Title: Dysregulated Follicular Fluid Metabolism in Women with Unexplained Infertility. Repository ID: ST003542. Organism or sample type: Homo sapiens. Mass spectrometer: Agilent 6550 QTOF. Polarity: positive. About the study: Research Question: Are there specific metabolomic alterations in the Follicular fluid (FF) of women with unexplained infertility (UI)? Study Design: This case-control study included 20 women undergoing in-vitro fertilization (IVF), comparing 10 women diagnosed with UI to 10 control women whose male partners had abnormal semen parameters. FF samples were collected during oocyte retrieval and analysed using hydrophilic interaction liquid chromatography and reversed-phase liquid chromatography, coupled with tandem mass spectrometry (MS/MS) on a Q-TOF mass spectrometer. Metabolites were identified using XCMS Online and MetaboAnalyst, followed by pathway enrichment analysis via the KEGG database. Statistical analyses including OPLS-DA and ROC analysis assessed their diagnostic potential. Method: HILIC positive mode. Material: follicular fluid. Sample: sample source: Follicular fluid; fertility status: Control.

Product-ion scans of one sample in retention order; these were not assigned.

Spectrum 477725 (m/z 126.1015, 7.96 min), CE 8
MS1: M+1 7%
strong (>30%): 126.1009
weak (<5%): 107.0598 109.0763 124.0835

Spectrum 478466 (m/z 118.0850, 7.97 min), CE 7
strong (>30%): 118.0849
weak (<5%): 116.0583

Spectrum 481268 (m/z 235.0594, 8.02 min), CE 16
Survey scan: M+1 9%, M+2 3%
strong (>30%): 235.0585
weak (<5%): 161.0388 168.0479 217.0471

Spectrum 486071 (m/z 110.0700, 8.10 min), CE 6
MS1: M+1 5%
strong (>30%): 110.0692
medium (5-30%): 109.0731
weak (<5%): 109.9145 110.0314

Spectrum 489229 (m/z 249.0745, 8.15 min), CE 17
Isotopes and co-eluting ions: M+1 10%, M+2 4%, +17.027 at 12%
strong (>30%): 223.9729 249.0742
medium (5-30%): 113.1066 122.1041 174.1105 196.9622 203.1418 218.0899
weak (<5%): 189.0354 231.0632

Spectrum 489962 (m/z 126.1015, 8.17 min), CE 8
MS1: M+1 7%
strong (>30%): 126.1017
medium (5-30%): 125.1106
weak (<5%): 125.0708 126.0638 126.1403

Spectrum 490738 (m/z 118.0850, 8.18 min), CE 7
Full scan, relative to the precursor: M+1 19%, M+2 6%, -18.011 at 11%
strong (>30%): 118.0854
weak (<5%): 116.9992 117.9957 118.0297

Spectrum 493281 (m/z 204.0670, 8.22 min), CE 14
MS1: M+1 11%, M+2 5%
strong (>30%): 103.0199 131.0143 159.0452 204.0668
medium (5-30%): 101.0049 116.9994 129.0316 130.0306 141.0356 147.0432

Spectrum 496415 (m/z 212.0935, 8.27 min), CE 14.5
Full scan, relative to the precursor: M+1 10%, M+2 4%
strong (>30%): 121.0299 176.0711 212.0917
medium (5-30%): 104.0218 119.0145 119.0582 125.0941 142.0942 147.0469 158.0607

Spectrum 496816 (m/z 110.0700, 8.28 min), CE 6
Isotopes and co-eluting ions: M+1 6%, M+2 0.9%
strong (>30%): 110.0699
weak (<5%): 109.0729 110.2251

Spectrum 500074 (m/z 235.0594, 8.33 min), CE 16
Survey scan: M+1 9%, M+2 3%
strong (>30%): 235.0591
medium (5-30%): 217.0465
weak (<5%): 118.0826 126.1246 149.9661

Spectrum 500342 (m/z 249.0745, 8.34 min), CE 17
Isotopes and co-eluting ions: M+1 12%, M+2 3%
strong (>30%): 223.9748 249.0745
medium (5-30%): 130.1304 131.0174 156.1400 161.0786 176.0714 192.9677 196.9645 235.0240

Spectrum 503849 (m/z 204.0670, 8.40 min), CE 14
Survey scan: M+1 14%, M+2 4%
strong (>30%): 103.0196 131.0139 159.0462 204.0668
medium (5-30%): 104.0221 104.9978 129.0767 133.0223 141.0340 186.0547

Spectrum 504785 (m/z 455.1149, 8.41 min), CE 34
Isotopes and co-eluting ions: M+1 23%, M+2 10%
strong (>30%): 115.0850 143.0786 155.0806 217.0488 235.0596 238.1066 266.1035 281.2074 287.0300 437.1048

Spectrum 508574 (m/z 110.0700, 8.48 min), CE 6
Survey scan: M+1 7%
strong (>30%): 110.0696
weak (<5%): 110.1118

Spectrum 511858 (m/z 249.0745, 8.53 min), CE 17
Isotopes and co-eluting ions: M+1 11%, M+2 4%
strong (>30%): 223.9749 249.0740
medium (5-30%): 104.1041 107.0490 129.0552 145.1184 196.9648 231.0640 232.0708 233.0913

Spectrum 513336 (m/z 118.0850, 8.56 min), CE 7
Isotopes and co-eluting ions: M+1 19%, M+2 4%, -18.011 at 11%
strong (>30%): 118.0850
weak (<5%): 100.0192

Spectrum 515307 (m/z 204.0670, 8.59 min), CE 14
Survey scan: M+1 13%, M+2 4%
strong (>30%): 103.0197 131.0145 159.0453 204.0669
medium (5-30%): 107.0157 116.0706 116.9994 127.0184 141.0331 176.0691

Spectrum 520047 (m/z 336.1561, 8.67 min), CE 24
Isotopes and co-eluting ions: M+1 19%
strong (>30%): 265.1191 336.1563
medium (5-30%): 127.0841 135.0089 138.0999 219.0106 229.0943 238.1073 262.0623 318.1431

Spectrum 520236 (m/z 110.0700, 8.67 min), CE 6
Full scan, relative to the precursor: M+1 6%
strong (>30%): 110.0696

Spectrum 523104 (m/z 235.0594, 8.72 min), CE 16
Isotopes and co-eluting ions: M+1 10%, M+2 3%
strong (>30%): 235.0584
medium (5-30%): 217.0471
weak (<5%): 218.0776

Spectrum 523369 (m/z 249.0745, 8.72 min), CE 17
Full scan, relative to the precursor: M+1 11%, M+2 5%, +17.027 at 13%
strong (>30%): 223.9743 249.0738
medium (5-30%): 105.0906 130.1301 150.0941 153.0871 191.0376 196.9620 210.1515
weak (<5%): 161.0388

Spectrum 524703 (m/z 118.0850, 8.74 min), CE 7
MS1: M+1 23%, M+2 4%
strong (>30%): 118.0847
weak (<5%): 103.0548 105.0585

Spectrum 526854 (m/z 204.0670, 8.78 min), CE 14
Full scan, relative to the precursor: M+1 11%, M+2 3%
strong (>30%): 103.0197 131.0141 141.0337 159.0460 204.0673
medium (5-30%): 101.0058 117.0356 132.0222 148.0406 176.0697

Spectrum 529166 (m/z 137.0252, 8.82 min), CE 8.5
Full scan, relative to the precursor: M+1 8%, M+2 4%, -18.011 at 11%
strong (>30%): 137.0249
medium (5-30%): 109.0507 110.0314 119.0357
weak (<5%): 105.9886 108.0676 110.0822 120.0437 121.0398 121.0697

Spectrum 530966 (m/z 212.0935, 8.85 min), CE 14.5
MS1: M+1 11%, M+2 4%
strong (>30%): 176.0711 212.0939
medium (5-30%): 121.0321 123.0078 125.0924 147.0451 152.0365 158.0602 177.0765
weak (<5%): 196.0764

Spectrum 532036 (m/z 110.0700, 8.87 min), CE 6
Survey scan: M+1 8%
strong (>30%): 110.0700
medium (5-30%): 109.0365 110.0421
weak (<5%): 109.0727

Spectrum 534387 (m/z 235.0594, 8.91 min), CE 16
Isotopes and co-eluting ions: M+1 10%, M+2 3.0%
strong (>30%): 235.0575
medium (5-30%): 148.9577 152.1191 199.0377
weak (<5%): 104.1048 188.0885 223.1593

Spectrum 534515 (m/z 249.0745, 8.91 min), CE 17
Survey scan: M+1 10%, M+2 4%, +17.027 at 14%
strong (>30%): 196.9641 223.9744 249.0740
medium (5-30%): 111.0531 124.0874 132.0999 200.9340 233.0902 234.0153
weak (<5%): 115.0857

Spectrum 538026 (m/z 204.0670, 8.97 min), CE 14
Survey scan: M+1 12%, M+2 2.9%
strong (>30%): 103.0199 131.0141 159.0452 204.0660
medium (5-30%): 101.0145 130.0307 141.0339 148.0404 158.0612 176.0734

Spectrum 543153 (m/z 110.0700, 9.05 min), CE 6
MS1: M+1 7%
strong (>30%): 110.0701
weak (<5%): 110.0241 110.0954

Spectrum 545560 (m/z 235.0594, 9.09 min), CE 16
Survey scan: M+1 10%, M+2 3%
strong (>30%): 235.0584
medium (5-30%): 145.0293 174.0002 194.9757 217.0471
weak (<5%): 159.0455 168.1472 168.1651 173.1056 216.0682

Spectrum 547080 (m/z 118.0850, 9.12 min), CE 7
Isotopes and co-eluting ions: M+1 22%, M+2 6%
strong (>30%): 118.0848
weak (<5%): 100.0228 102.0356 103.0286 103.0527 104.0613

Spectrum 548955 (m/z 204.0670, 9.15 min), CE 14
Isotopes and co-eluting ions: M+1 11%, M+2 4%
strong (>30%): 103.0202 131.0138 141.0334 159.0452 204.0663
medium (5-30%): 101.0033 104.0200 147.0455 160.0462 174.0557

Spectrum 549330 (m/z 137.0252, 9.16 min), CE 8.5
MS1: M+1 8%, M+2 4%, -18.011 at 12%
strong (>30%): 137.0256
medium (5-30%): 119.0167 120.0130 120.0518 121.0412
weak (<5%): 110.0337 121.0988 121.9974

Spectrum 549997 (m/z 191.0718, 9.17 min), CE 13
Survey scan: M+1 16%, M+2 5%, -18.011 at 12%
strong (>30%): 103.0199 119.0159 133.0298 149.0259 159.0480
medium (5-30%): 113.0038 115.0200 131.0127 134.0327 174.1087

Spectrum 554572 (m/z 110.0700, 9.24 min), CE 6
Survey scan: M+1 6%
strong (>30%): 110.0697
weak (<5%): 109.0748

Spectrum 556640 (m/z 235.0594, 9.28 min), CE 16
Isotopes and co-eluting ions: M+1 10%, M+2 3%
strong (>30%): 235.0587
medium (5-30%): 217.0484
weak (<5%): 120.9495 122.9532 128.1163 132.0141 137.0323 138.0207 194.9757 201.1759

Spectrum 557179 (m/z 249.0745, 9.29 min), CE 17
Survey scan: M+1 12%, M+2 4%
strong (>30%): 223.9745
medium (5-30%): 143.0828 196.9628 249.0731
weak (<5%): 102.0711 155.0236 172.0396 175.0355 178.0989 185.0582

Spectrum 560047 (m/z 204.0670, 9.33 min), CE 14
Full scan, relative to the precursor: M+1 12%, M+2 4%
strong (>30%): 103.0199 131.0136 159.0458 204.0666
medium (5-30%): 104.0224 107.0137 132.0161 141.0358 148.0405 176.0703

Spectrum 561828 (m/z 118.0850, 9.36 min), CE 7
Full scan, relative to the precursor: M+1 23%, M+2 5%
strong (>30%): 118.0851
weak (<5%): 100.0368 101.0040

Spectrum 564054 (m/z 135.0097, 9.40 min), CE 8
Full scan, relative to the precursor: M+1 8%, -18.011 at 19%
strong (>30%): 135.0095
medium (5-30%): 104.9983 107.0136
weak (<5%): 103.0195 104.0152 110.0321 116.9960 119.0116 120.0358

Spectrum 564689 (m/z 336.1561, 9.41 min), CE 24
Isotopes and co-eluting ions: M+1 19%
strong (>30%): 265.1208 336.1548
medium (5-30%): 121.0302 135.0094 138.9485 159.0466 198.1586 247.1085 266.1206
weak (<5%): 143.0796

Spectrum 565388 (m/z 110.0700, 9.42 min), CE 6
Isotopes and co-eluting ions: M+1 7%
strong (>30%): 110.0691
medium (5-30%): 110.0346

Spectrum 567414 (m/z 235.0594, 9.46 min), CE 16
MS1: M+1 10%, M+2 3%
strong (>30%): 235.0574
medium (5-30%): 102.0567 121.0875 160.9816 217.0471
weak (<5%): 119.0268 132.0637 135.0078 138.9428 158.9420

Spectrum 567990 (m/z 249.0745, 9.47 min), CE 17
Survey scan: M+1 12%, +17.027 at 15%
strong (>30%): 223.9745 249.0730
medium (5-30%): 113.1066 118.0606 125.0692 131.0135 175.0358 188.0741 196.9648 231.0744

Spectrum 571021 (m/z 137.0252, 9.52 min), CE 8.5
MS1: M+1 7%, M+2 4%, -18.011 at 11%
strong (>30%): 137.0249
medium (5-30%): 119.0155 121.0404
weak (<5%): 108.0145 109.0181 109.0982 120.0143 121.0108 121.0759 125.0903

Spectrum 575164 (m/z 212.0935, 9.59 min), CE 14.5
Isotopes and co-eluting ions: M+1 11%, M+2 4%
strong (>30%): 176.0707 212.0931
medium (5-30%): 108.9929 121.0299 123.0078 135.0102 147.0452 158.0619 177.0733 196.1306

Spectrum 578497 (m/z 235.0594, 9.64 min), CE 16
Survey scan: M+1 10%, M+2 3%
strong (>30%): 235.0590
medium (5-30%): 217.0448
weak (<5%): 112.0839 118.9169 129.0357 200.0711 204.0760 218.1067

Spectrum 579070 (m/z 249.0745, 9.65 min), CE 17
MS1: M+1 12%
strong (>30%): 223.9745 249.0735
medium (5-30%): 104.0198 106.0859 142.1301 156.0095 191.1061 196.9650 231.0632
weak (<5%): 233.0944

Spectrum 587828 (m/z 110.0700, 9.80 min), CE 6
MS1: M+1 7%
strong (>30%): 110.0704
weak (<5%): 109.0727 110.0342 110.1008

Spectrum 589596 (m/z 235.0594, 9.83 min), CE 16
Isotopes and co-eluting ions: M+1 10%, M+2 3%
strong (>30%): 235.0578
medium (5-30%): 136.0109
weak (<5%): 133.0983 135.0064 137.0078 143.0527 159.0474 164.0804 191.9632 217.0471

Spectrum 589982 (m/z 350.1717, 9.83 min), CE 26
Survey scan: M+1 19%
strong (>30%): 265.1202 350.1709
medium (5-30%): 100.0729 135.0085 137.0430 202.0888 238.1089 266.1019 266.1213 279.1353

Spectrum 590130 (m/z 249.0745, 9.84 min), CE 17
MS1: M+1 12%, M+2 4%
strong (>30%): 223.9743 249.0737
medium (5-30%): 111.0899 138.0534 196.9630 233.0918
weak (<5%): 125.0916 144.0840 175.0358 182.0762

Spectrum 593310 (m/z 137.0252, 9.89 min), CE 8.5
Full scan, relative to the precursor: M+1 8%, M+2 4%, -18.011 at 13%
strong (>30%): 137.0243
medium (5-30%): 119.0135 121.0381
weak (<5%): 105.9543 106.9949 110.0319 113.0067 120.9690

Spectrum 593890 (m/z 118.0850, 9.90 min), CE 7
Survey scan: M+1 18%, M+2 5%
strong (>30%): 118.0852
weak (<5%): 100.0195 103.0197 104.0143

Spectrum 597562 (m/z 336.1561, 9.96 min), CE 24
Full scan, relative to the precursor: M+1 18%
strong (>30%): 265.1185 336.1551
medium (5-30%): 100.0742 135.0102 159.0474 162.9856 238.1096 247.1083 266.1044 266.1185

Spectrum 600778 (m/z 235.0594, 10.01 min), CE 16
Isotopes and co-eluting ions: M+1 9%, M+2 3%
strong (>30%): 235.0582
medium (5-30%): 135.0096 207.1498
weak (<5%): 112.0756 160.0592 160.1350 174.9867 178.0536 217.0501 218.0487

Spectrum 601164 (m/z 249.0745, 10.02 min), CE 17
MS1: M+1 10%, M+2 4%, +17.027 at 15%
strong (>30%): 223.9734 249.0747
medium (5-30%): 113.1034 130.0464 182.1264 196.9635 204.0802 231.0653
weak (<5%): 177.0779 232.1700

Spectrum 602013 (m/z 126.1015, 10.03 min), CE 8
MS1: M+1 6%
strong (>30%): 126.1012
weak (<5%): 107.0153

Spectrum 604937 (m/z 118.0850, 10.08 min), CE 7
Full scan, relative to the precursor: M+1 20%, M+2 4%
strong (>30%): 118.0844
medium (5-30%): 116.9971
weak (<5%): 118.0070 118.0296

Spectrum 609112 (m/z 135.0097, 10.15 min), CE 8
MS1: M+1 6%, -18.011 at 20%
strong (>30%): 135.0099
medium (5-30%): 104.9980 119.0335
weak (<5%): 106.0036 107.0129 108.0856 109.0181 120.0206 121.0721

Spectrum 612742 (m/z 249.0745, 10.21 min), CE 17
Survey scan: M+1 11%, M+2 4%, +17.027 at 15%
strong (>30%): 223.9743 249.0746
medium (5-30%): 111.0420 114.1238 172.0572 184.0938 221.0935 230.0796 231.0625 235.0196

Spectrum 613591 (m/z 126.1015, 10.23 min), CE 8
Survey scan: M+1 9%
strong (>30%): 126.1014
weak (<5%): 111.0528

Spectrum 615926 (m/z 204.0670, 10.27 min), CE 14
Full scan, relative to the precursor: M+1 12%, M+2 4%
strong (>30%): 103.0198 131.0145 159.0450
medium (5-30%): 101.0140 104.0212 141.0355 147.0462 160.0486 176.0737 204.0666

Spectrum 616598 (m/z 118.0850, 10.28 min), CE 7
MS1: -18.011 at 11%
strong (>30%): 118.0848
weak (<5%): 103.0548

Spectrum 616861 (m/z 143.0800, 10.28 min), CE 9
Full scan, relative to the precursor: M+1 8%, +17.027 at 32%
strong (>30%): 143.0795
medium (5-30%): 113.0033
weak (<5%): 102.9983 103.0230 104.0223 124.0857 124.9373 127.1012 131.9500

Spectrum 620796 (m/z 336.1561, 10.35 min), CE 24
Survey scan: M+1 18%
strong (>30%): 265.1189 336.1553
medium (5-30%): 121.0305 135.0092 159.0450 202.0867 238.1096 247.1074 266.1213 318.1472

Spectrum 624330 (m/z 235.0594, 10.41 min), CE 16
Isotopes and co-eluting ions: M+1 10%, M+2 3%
strong (>30%): 235.0570
medium (5-30%): 159.0457 162.0251
weak (<5%): 115.0836 161.0311 182.0855 216.0836 217.0449 218.0616

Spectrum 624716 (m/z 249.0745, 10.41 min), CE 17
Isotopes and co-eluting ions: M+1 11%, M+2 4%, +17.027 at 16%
strong (>30%): 223.9743 249.0743
medium (5-30%): 133.0300 186.0876 193.0499 196.9635 221.1356 231.0369 233.0952
weak (<5%): 202.0898

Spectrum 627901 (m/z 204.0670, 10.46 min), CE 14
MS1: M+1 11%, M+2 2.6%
strong (>30%): 103.0191 131.0140 159.0450 204.0667
medium (5-30%): 104.0192 121.0298 130.0311 141.0346 148.0408 186.0566

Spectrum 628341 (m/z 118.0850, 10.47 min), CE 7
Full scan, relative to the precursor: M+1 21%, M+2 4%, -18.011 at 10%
strong (>30%): 118.0848
weak (<5%): 102.0326 103.0199 103.0513

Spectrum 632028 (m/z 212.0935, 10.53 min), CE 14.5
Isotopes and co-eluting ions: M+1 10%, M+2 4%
strong (>30%): 176.0713 212.0928
medium (5-30%): 103.0199 104.0222 104.9981 121.0283 123.0077 125.0938 133.0314 134.0242

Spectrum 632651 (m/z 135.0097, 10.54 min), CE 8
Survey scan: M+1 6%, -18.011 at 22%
strong (>30%): 135.0101
medium (5-30%): 104.9986 107.0166 119.0154 119.0357
weak (<5%): 103.0195 103.9548 105.0549 106.9948

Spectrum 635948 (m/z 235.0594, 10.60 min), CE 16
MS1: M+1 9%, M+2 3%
strong (>30%): 235.0588
medium (5-30%): 102.0548 145.0293 194.9757
weak (<5%): 134.0240 143.0783 159.0474 168.1067 180.1451 217.0471

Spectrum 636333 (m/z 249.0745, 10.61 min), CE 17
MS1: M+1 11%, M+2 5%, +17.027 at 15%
strong (>30%): 223.9750 249.0736
medium (5-30%): 104.1044 109.0739 138.0973 165.0622 190.0471 196.9601 231.0579 233.0939

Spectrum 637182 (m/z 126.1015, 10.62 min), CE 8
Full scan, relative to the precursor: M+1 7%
strong (>30%): 126.1015
weak (<5%): 110.0722

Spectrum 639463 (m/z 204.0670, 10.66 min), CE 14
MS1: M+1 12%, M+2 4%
strong (>30%): 103.0194 131.0143 159.0450 204.0662
medium (5-30%): 116.9990 129.0369 133.0099 141.0361 176.0733 186.0547

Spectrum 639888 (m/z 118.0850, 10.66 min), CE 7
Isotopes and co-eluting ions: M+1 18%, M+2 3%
strong (>30%): 118.0845
weak (<5%): 102.0375 103.0544

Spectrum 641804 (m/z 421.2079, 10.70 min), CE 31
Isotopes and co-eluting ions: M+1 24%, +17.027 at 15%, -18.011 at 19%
strong (>30%): 108.0424 135.0099 141.1002 143.0792 149.0225 155.0796 157.0951 266.1029 421.2066
medium (5-30%): 265.1197

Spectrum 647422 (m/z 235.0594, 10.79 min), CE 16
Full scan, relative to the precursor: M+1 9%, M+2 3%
strong (>30%): 235.0584
medium (5-30%): 102.0532 129.0530 222.1512
weak (<5%): 120.0092 122.0552 159.0430 189.0114 194.9762 217.0471

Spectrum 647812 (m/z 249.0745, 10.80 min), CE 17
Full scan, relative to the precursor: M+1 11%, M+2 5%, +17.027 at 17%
strong (>30%): 223.9766 249.0740
medium (5-30%): 104.1043 143.0866 153.0612 204.0772 204.1109 231.0613 232.0738 232.1287

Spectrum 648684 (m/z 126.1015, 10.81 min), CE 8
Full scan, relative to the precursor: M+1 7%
strong (>30%): 126.1010
weak (<5%): 125.0669 125.0896 126.0539 126.0659

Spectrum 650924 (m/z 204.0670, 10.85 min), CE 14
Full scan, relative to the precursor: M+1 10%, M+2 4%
strong (>30%): 103.0199 131.0136 159.0459 204.0680
medium (5-30%): 101.0163 104.0232 141.0350 147.0437 160.0481 176.0741

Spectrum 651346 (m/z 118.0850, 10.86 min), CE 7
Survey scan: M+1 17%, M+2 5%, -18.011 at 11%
strong (>30%): 118.0847
weak (<5%): 102.0519

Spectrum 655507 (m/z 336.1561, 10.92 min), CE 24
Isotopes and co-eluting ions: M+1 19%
strong (>30%): 265.1195 336.1555
medium (5-30%): 100.0750 135.0094 142.9456 202.0868 229.0990 261.0587 266.1218 318.1410

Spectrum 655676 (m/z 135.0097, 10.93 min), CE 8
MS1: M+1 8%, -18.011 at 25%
strong (>30%): 135.0094
medium (5-30%): 104.9988 107.0135
weak (<5%): 107.0852 119.0116 119.0420

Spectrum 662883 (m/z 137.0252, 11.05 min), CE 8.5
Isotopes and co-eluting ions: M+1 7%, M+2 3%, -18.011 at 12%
strong (>30%): 137.0251
medium (5-30%): 106.9962 119.0158 121.0385
weak (<5%): 104.9978 109.0100 109.0472 111.0383 119.0344 119.0488

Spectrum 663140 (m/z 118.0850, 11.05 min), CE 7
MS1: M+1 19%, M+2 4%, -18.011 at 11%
strong (>30%): 118.0843
weak (<5%): 115.0520

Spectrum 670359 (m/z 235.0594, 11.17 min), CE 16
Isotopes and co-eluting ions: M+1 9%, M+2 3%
strong (>30%): 235.0593
medium (5-30%): 193.1080 217.0471
weak (<5%): 166.0685 174.0547 194.9709 202.1106

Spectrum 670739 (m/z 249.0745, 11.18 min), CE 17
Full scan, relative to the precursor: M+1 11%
strong (>30%): 223.9751 249.0739
medium (5-30%): 109.0821 111.0531 113.0696 166.0819 191.0712 203.0673 231.0728 233.0954

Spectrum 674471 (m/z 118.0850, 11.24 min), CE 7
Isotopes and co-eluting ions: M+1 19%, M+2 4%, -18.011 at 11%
strong (>30%): 118.0856
weak (<5%): 103.0195 103.0565

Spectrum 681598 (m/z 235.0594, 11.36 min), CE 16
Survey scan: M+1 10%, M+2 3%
strong (>30%): 235.0594
medium (5-30%): 101.0775 110.0570 126.0350 162.0589 166.0949 174.0186 174.0562 216.0735 218.0531

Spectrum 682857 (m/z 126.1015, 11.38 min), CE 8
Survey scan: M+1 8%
strong (>30%): 126.1015
weak (<5%): 124.9851 125.0707 125.0921 126.0621

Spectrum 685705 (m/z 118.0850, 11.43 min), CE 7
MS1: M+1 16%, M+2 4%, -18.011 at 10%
strong (>30%): 118.0849
medium (5-30%): 116.9999
weak (<5%): 117.0340 117.9880 118.0637

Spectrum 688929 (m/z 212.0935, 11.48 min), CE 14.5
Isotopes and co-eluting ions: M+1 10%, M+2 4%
strong (>30%): 176.0713
medium (5-30%): 119.0147 121.0301 126.1005 147.0455 160.0462 177.0730 212.0918
weak (<5%): 123.0075 132.0452

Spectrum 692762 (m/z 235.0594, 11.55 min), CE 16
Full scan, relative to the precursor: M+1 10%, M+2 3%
strong (>30%): 235.0582
medium (5-30%): 156.9562 217.0468
weak (<5%): 128.0917 129.0550 133.0300 138.1061 159.0446 160.0548 190.0518

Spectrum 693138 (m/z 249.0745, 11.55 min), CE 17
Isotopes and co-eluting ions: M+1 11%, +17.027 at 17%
strong (>30%): 249.0745
medium (5-30%): 132.9697 147.0620 159.0437 171.1073 196.9636 223.9752 230.0952 232.0707 233.0747

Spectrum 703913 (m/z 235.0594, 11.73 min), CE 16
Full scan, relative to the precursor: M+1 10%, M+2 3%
strong (>30%): 235.0592
medium (5-30%): 110.0627 164.9638
weak (<5%): 120.0169 144.0786 166.9791 168.0628 176.0365 189.0821 217.0511

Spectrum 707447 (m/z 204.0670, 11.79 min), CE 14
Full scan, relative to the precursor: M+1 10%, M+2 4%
strong (>30%): 103.0201 131.0144 159.0452
medium (5-30%): 101.0040 107.0112 141.0352 147.0463 160.0478 186.0556 204.0670

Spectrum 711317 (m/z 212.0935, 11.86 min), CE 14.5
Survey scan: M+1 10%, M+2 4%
strong (>30%): 176.0715 212.0915
medium (5-30%): 108.9934 119.0115 121.0284 123.0103 135.0058 142.0944 153.0181 177.0734

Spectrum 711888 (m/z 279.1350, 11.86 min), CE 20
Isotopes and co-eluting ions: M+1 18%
strong (>30%): 279.1346
medium (5-30%): 135.0098 149.0212 159.0449 202.0884 238.1096
weak (<5%): 108.9929 123.0925 143.1160 261.1224

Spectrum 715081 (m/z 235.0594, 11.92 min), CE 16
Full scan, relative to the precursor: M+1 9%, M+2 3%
strong (>30%): 235.0589
medium (5-30%): 203.0376 217.0489
weak (<5%): 118.9433 131.0635 136.9345 190.0470 194.9806 213.1672 227.1781

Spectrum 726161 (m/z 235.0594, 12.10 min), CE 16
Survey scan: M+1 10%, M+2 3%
strong (>30%): 235.0580
weak (<5%): 116.0693 119.0154 143.0340 152.0932 207.1220

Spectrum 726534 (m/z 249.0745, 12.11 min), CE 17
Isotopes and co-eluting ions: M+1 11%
strong (>30%): 223.9733 249.0736
medium (5-30%): 119.0135 159.0605 171.1454 176.0447 181.0672 189.0639 202.1059 232.1319

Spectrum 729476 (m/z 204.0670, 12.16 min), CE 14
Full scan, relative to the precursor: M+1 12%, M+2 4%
strong (>30%): 103.0197 131.0142 141.0357 159.0446 204.0668
medium (5-30%): 129.0362 148.0414 160.0479 161.0477 186.0556

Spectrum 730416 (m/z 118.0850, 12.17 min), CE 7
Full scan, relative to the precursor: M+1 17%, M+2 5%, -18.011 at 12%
strong (>30%): 118.0857
weak (<5%): 101.0772 102.0532 103.0513

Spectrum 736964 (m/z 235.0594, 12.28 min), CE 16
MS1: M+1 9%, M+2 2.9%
strong (>30%): 235.0591
medium (5-30%): 179.0813
weak (<5%): 103.9794 190.0759 217.0522

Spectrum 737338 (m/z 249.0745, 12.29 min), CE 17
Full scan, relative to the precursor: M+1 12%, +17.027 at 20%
strong (>30%): 223.9744 249.0741
medium (5-30%): 115.0856 147.0251 148.0743 156.0878 215.0034 215.0813 231.0798
weak (<5%): 233.0899

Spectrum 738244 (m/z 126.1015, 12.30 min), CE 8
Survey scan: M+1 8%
strong (>30%): 126.1014
weak (<5%): 113.0030

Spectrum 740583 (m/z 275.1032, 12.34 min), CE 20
strong (>30%): 159.0451 204.0672 275.1035
medium (5-30%): 103.0200 116.9991 127.0833 131.0138 148.0408 229.0972 257.0912

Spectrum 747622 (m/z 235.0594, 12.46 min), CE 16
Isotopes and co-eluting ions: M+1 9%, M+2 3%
strong (>30%): 235.0585
medium (5-30%): 106.0855 119.0119 140.9657 147.1138 159.0472 190.0468 217.0527
weak (<5%): 102.0524 160.0623

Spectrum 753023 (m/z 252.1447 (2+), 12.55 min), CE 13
strong (>30%): 104.1058 252.1419
medium (5-30%): 114.1258 116.0690 132.1003 136.0617 179.0444 218.0813 223.9744
weak (<5%): 254.1564

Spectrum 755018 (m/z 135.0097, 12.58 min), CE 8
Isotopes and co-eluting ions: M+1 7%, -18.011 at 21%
strong (>30%): 135.0099
medium (5-30%): 104.9980 107.0136 119.0155
weak (<5%): 118.0305 119.0439

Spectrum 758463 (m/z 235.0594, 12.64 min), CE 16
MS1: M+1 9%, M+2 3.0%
strong (>30%): 235.0590
medium (5-30%): 106.0819 114.0048 146.0788 216.0643 217.0469
weak (<5%): 102.0510 128.0444 159.0452 164.1186

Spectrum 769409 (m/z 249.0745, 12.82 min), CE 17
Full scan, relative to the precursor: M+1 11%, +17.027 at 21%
strong (>30%): 213.0534 249.0743
medium (5-30%): 104.1040 104.9800 122.0248 132.0634 147.0508 163.0923 196.9637 223.9714

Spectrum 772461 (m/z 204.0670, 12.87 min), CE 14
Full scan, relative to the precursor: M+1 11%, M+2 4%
strong (>30%): 103.0195 131.0137 159.0464 204.0669
medium (5-30%): 101.0046 116.9989 132.0126 141.0346 163.0472 186.0546

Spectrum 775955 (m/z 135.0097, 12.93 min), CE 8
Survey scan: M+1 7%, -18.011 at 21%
strong (>30%): 135.0097
medium (5-30%): 104.9984 119.0300
weak (<5%): 108.0195 119.0462
